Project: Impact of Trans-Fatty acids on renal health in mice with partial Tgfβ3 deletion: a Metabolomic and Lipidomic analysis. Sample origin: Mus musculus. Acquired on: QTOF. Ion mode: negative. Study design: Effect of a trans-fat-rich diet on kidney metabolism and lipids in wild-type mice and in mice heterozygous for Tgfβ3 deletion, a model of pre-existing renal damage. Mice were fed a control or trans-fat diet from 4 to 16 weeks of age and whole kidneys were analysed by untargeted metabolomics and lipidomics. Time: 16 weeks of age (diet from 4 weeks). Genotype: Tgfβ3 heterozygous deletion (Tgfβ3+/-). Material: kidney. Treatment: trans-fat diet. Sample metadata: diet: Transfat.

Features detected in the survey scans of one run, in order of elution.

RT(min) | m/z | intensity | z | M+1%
33.91 | 367.900 | 9.6e2 | - | -
33.93 | 258.935 | 3.2e3 | 1 | 20
33.93 | 228.000 | 2.0e3 | - | -
33.93 | 297.904 | 1.7e3 | - | -
33.93 | 350.860 | 1.5e3 | - | -
33.93 | 137.987 | 1.4e3 | - | -
33.93 | 118.979 | 9.8e2 | - | -
33.95 | 281.969 | 4.0e3 | - | -
33.95 | 238.951 | 2.1e3 | - | -
33.95 | 278.853 | 1.5e3 | - | -
33.95 | 297.905 | 1.4e3 | - | -
33.95 | 266.970 | 1.2e3 | - | -
33.95 | 323.903 | 1.1e3 | - | -
33.95 | 157.989 | 1.0e3 | - | -
33.96 | 291.883 | 2.1e3 | - | -
33.96 | 132.941 | 1.3e3 | - | -
33.96 | 404.866 | 1.1e3 | - | -
33.96 | 176.979 | 1.1e3 | - | -
33.98 | 237.977 | 1.9e3 | - | -
33.98 | 140.995 | 1.0e3 | - | -
34.00 | 222.969 | 9.7e2 | - | -
34.01 | 426.892 | 1.7e3 | - | -
34.01 | 311.963 | 1.7e3 | - | -
34.01 | 117.933 | 9.6e2 | - | -
34.03 | 253.924 | 1.7e3 | - | -
34.03 | 239.906 | 1.6e3 | - | -
34.03 | 252.946 | 1.1e3 | - | -
34.05 | 143.938 | 9.7e2 | - | -
34.06 | 171.984 | 1.0e3 | - | -
34.08 | 179.911 | 1.0e3 | - | -
34.11 | 310.965 | 2.8e3 | - | -
34.11 | 327.971 | 1.6e3 | - | -
34.15 | 307.969 | 1.2e3 | - | -
34.15 | 283.009 | 1.1e3 | - | -
34.16 | 242.985 | 1.1e3 | - | -
34.18 | 177.975 | 1.1e3 | - | -
34.21 | 66.995 | 1.1e3 | - | -
34.23 | 262.971 | 9.4e2 | - | -
34.28 | 233.949 | 1.0e3 | - | -
34.30 | 128.975 | 2.7e3 | - | -
34.31 | 238.978 | 1.3e3 | - | -
34.31 | 145.897 | 9.7e2 | - | -
34.33 | 371.005 | 1.1e3 | - | -
34.35 | 494.970 | 1.3e3 | - | -
34.40 | 184.003 | 1.9e3 | - | -
34.40 | 241.072 | 1.2e3 | - | -
34.41 | 310.986 | 1.5e3 | - | -
34.41 | 144.992 | 9.8e2 | - | -
34.45 | 142.897 | 1.0e3 | - | -
34.48 | 336.858 | 1.3e3 | - | -
34.48 | 227.913 | 1.2e3 | - | -
34.48 | 238.949 | 9.8e2 | - | -
34.50 | 194.989 | 1.1e3 | - | -
34.51 | 248.583 | 1.3e3 | - | -
34.51 | 432.002 | 1.3e3 | - | -
34.56 | 264.904 | 9.6e2 | - | -
34.58 | 154.990 | 3.6e3 | - | -
34.58 | 145.947 | 2.7e3 | - | -
34.58 | 145.967 | 1.0e3 | - | -
34.60 | 888.936 | 2.3e3 | - | -
34.60 | 327.973 | 1.3e3 | - | -
34.61 | 500.913 | 1.1e3 | - | -
34.63 | 126.980 | 9.7e2 | - | -
34.65 | 288.909 | 9.4e2 | - | -
34.66 | 382.989 | 1.1e3 | - | -
34.66 | 384.954 | 1.0e3 | - | -
34.68 | 248.081 | 3.5e3 | - | -
34.70 | 152.995 | 1.5e3 | - | -
34.70 | 282.971 | 1.0e3 | - | -
34.71 | 218.884 | 1.9e3 | - | -
34.73 | 456.008 | 9.4e2 | - | -
34.78 | 386.984 | 1.5e3 | - | -
34.78 | 297.902 | 1.5e3 | - | -
34.80 | 420.846 | 1.6e3 | - | -
34.85 | 102.933 | 9.7e2 | - | -
34.86 | 154.991 | 3.3e3 | - | -
34.86 | 220.938 | 9.7e2 | - | -
34.88 | 233.947 | 1.1e3 | - | -
34.88 | 248.964 | 9.9e2 | - | -
34.88 | 208.915 | 9.7e2 | - | -
34.90 | 221.969 | 1.7e3 | - | -
34.93 | 146.955 | 3.4e3 | - | -
34.93 | 444.018 | 1.1e3 | - | -
34.98 | 266.967 | 9.5e2 | - | -
35.03 | 439.913 | 1.0e3 | - | -
35.05 | 432.003 | 1.1e3 | - | -
35.05 | 146.921 | 9.8e2 | - | -
35.08 | 256.953 | 1.1e3 | - | -
35.10 | 208.986 | 9.6e2 | - | -
35.18 | 221.968 | 1.8e3 | - | -
35.20 | 368.006 | 1.1e3 | - | -
35.20 | 266.970 | 1.0e3 | - | -
35.23 | 152.994 | 1.2e3 | - | -
35.25 | 292.984 | 1.6e3 | - | -
35.25 | 242.985 | 1.1e3 | - | -
35.28 | 182.916 | 1.1e3 | - | -
35.33 | 235.925 | 2.1e3 | - | -
35.33 | 218.884 | 1.8e3 | - | -
35.35 | 430.047 | 1.2e3 | - | -
35.40 | 327.971 | 1.4e3 | - | -
35.41 | 310.986 | 1.8e3 | - | -
35.43 | 145.947 | 2.2e3 | - | -
35.51 | 431.995 | 9.9e2 | - | -
35.51 | 238.978 | 9.4e2 | - | -
35.58 | 369.012 | 1.2e3 | - | -
35.61 | 297.905 | 1.0e3 | - | -
35.63 | 208.914 | 9.5e2 | - | -
35.65 | 221.974 | 1.8e3 | - | -
35.70 | 154.991 | 3.3e3 | - | -
35.71 | 152.995 | 1.5e3 | - | -
35.75 | 221.968 | 1.6e3 | - | -
35.76 | 253.921 | 1.6e3 | - | -
35.78 | 181.977 | 1.1e3 | - | -
35.80 | 255.941 | 1.1e3 | - | -
35.83 | 255.943 | 1.5e3 | - | -
35.88 | 292.983 | 1.4e3 | - | -
35.88 | 221.971 | 1.3e3 | - | -
35.88 | 432.001 | 1.1e3 | - | -
35.90 | 227.913 | 1.1e3 | - | -
36.03 | 431.977 | 1.3e3 | - | -
36.08 | 100.953 | 1.2e3 | - | -
36.10 | 248.963 | 1.0e3 | - | -
36.11 | 292.986 | 1.1e3 | - | -
36.15 | 938.932 | 1.2e3 | - | -
36.15 | 378.081 | 1.1e3 | - | -
36.16 | 465.305 | 2.5e3 | 1 | 37
36.18 | 544.966 | 2.0e3 | - | -
36.20 | 253.920 | 1.5e3 | - | -
36.21 | 431.992 | 1.2e3 | - | -
36.28 | 292.984 | 1.6e3 | - | -
36.30 | 146.954 | 2.9e3 | - | -
36.30 | 283.009 | 1.1e3 | - | -
36.33 | 152.995 | 1.1e3 | - | -
36.35 | 176.951 | 1.1e3 | - | -
36.36 | 221.968 | 1.4e3 | - | -
36.36 | 363.926 | 1.2e3 | - | -
36.36 | 297.906 | 9.4e2 | - | -
36.38 | 255.944 | 1.4e3 | - | -
36.41 | 235.926 | 2.2e3 | - | -
36.43 | 431.977 | 1.0e3 | - | -
36.48 | 196.970 | 1.0e3 | - | -
36.50 | 152.995 | 1.3e3 | - | -
36.50 | 432.001 | 9.7e2 | - | -
36.66 | 154.991 | 2.8e3 | - | -
36.66 | 145.947 | 1.6e3 | - | -
36.70 | 253.999 | 9.6e2 | - | -
36.75 | 235.926 | 2.3e3 | - | -
36.85 | 102.934 | 1.1e3 | - | -
36.86 | 181.977 | 1.1e3 | - | -
36.86 | 248.966 | 9.7e2 | - | -
36.98 | 432.002 | 9.7e2 | - | -
37.03 | 152.994 | 1.2e3 | - | -
37.08 | 327.969 | 9.7e2 | - | -
37.11 | 253.921 | 1.9e3 | - | -
37.18 | 263.865 | 1.0e3 | - | -
37.25 | 311.964 | 1.0e3 | - | -
37.25 | 196.971 | 1.0e3 | - | -
37.28 | 255.943 | 1.2e3 | - | -
37.30 | 152.994 | 1.2e3 | - | -
37.35 | 336.861 | 1.2e3 | - | -
37.36 | 172.966 | 9.4e2 | - | -
37.40 | 100.953 | 1.1e3 | - | -
37.40 | 218.886 | 1.0e3 | - | -
37.40 | 122.950 | 9.9e2 | - | -
37.43 | 176.950 | 9.7e2 | - | -
37.53 | 327.185 | 1.1e3 | - | -
37.56 | 102.933 | 1.1e3 | - | -
37.60 | 235.925 | 2.0e3 | - | -
37.61 | 176.950 | 1.1e3 | - | -
37.61 | 258.987 | 1.1e3 | - | -
37.65 | 221.970 | 1.1e3 | - | -
37.70 | 154.990 | 2.5e3 | - | -
37.75 | 292.986 | 1.0e3 | - | -
37.78 | 242.946 | 1.3e3 | - | -
37.78 | 181.992 | 1.1e3 | - | -
37.80 | 263.867 | 1.1e3 | - | -
37.80 | 292.982 | 9.8e2 | - | -
37.83 | 102.933 | 1.3e3 | - | -
37.90 | 259.022 | 9.7e2 | - | -
37.95 | 386.983 | 1.0e3 | - | -
37.96 | 154.991 | 2.1e3 | - | -
38.06 | 310.985 | 1.1e3 | - | -
38.08 | 285.928 | 1.2e3 | - | -
38.15 | 102.934 | 1.0e3 | - | -
38.21 | 176.949 | 1.1e3 | - | -
38.25 | 235.925 | 1.7e3 | - | -
38.25 | 363.927 | 1.1e3 | - | -
38.30 | 221.971 | 1.2e3 | - | -
38.30 | 114.949 | 1.0e3 | - | -
38.31 | 292.986 | 1.0e3 | - | -
38.31 | 297.902 | 9.9e2 | - | -
38.36 | 327.971 | 9.4e2 | - | -
38.41 | 255.944 | 1.0e3 | - | -
38.46 | 164.930 | 1.3e3 | - | -
38.51 | 100.953 | 1.2e3 | - | -
38.63 | 310.965 | 2.0e3 | - | -
38.68 | 235.926 | 1.7e3 | - | -
38.88 | 420.845 | 1.1e3 | - | -
38.90 | 310.986 | 9.7e2 | - | -
38.91 | 221.969 | 1.1e3 | - | -
39.00 | 292.984 | 1.0e3 | - | -
39.03 | 99.945 | 9.9e2 | - | -
39.10 | 221.970 | 1.1e3 | - | -
39.20 | 154.990 | 2.1e3 | - | -
39.20 | 262.911 | 1.0e3 | - | -
39.28 | 235.925 | 2.0e3 | - | -
39.28 | 152.995 | 1.1e3 | - | -
39.48 | 221.975 | 9.7e2 | - | -
39.50 | 176.951 | 1.0e3 | - | -
39.60 | 164.930 | 1.2e3 | - | -
39.72 | 263.867 | 1.0e3 | - | -
39.78 | 152.994 | 1.2e3 | - | -
39.82 | 93.035 | 2.5e3 | - | -
39.85 | 121.030 | 3.9e3 | - | -
